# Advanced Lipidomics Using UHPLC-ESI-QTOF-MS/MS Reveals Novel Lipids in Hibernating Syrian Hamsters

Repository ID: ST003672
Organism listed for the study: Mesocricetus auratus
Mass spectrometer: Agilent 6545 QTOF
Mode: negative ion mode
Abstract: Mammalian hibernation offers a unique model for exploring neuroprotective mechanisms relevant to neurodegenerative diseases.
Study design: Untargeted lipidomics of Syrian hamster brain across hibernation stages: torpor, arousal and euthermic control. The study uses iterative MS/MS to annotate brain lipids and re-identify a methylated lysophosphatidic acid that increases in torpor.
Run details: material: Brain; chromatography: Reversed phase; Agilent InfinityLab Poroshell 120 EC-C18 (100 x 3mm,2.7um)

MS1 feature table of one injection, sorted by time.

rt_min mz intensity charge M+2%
12.19 981.772 1.2e3 - -
12.19 778.653 9.8e2 - -
12.19 986.821 9.8e2 - -
12.19 130.944 9.7e2 - -
12.19 693.479 9.7e2 - -
12.19 871.626 9.1e2 - -
12.19 674.585 7.7e2 - -
12.19 893.608 5.9e2 - -
12.20 734.591 3.5e3 1 -
12.20 779.574 3.4e3 - -
12.20 712.634 3.1e3 1 -
12.20 650.609 1.8e3 - -
12.20 158.975 1.5e3 - -
12.20 746.642 1.4e3 1 -
12.20 1012.769 1.1e3 1 -
12.20 958.789 1.1e3 1 -
12.20 738.660 9.9e2 - -
12.20 702.605 6.9e2 - -
12.21 854.707 3.1e3 1 23
12.21 793.655 1.2e3 1 -
12.21 704.620 1.2e3 - -
12.21 745.631 1.1e3 - -
12.21 914.729 1.1e3 1 -
12.21 689.572 7.5e2 - -
12.21 715.619 7.2e2 - -
12.21 742.652 6.2e2 - -
12.21 996.732 6.0e2 - -
12.21 714.611 5.9e2 - -
12.23 555.514 2.8e3 - -
12.23 992.698 2.8e3 1 -
12.23 988.675 2.2e3 1 -
12.23 732.650 2.2e3 1 -
12.23 1156.704 1.9e3 1 -
12.23 960.643 1.8e3 1 -
12.23 860.680 1.7e3 - -
12.23 1198.692 1.2e3 1 -
12.23 1280.694 1.0e3 - -
12.23 882.619 8.6e2 - -
12.23 946.671 7.8e2 - -
12.23 1011.762 6.5e2 - -
12.23 501.269 4.6e2 - -
12.24 770.606 3.5e3 - -
12.24 900.715 3.1e3 1 -
12.24 800.617 2.8e3 1 -
12.24 877.675 2.5e3 - -
12.24 833.629 2.0e3 - -
12.24 808.610 1.7e3 - -
12.24 982.717 1.5e3 - -
12.24 796.623 1.5e3 1 -
12.24 809.608 1.5e3 - -
12.24 826.633 1.4e3 - -
12.24 885.627 1.2e3 - -
12.24 410.408 9.9e2 - -
12.24 917.703 9.6e2 1 -
12.24 652.595 8.9e2 1 -
12.24 911.642 8.4e2 - -
12.24 637.416 4.8e2 - -
12.25 903.687 3.4e3 1 -
12.25 852.608 1.3e3 - -
12.25 883.687 9.2e2 - -
12.25 1052.787 9.1e2 1 -
12.26 1054.785 2.1e3 - -
12.26 988.773 1.8e3 1 -
12.26 1026.774 1.3e3 1 -
12.28 409.404 2.8e3 - -
12.28 902.686 2.8e3 - -
12.28 938.756 2.3e3 - -
12.28 1036.723 1.9e3 1 35
12.28 898.734 1.3e3 1 -
12.28 984.688 1.3e3 1 -
12.28 972.680 9.8e2 1 -
12.28 1056.794 9.0e2 - -
12.28 669.567 6.0e2 - -
12.29 715.588 2.2e3 1 -
12.29 626.359 1.6e3 1 -
12.29 287.993 1.6e3 - -
12.29 899.681 1.3e3 1 -
12.29 991.791 9.8e2 - -
12.29 299.258 6.6e2 - -
12.29 733.597 5.5e2 - -
12.29 99.971 5.4e2 - -
12.30 884.719 2.2e3 - -
12.30 695.582 2.2e3 - -
12.30 780.587 2.0e3 1 -
12.30 579.535 9.0e2 - -
12.30 824.695 6.2e2 - -
12.32 696.604 2.8e3 - -
12.32 752.676 2.2e3 1 -
12.32 424.423 1.4e3 - -
12.32 642.582 1.1e3 - -
12.32 755.649 9.5e2 1 -
12.32 658.590 8.5e2 - -
12.32 253.216 7.6e2 - -
12.33 670.590 3.3e3 1 -
12.33 727.620 2.5e3 1 -
12.33 729.635 2.3e3 1 -
12.33 748.607 2.2e3 1 -
12.33 1030.782 2.1e3 1 -
12.33 700.601 2.1e3 1 -
12.33 774.622 1.7e3 - -
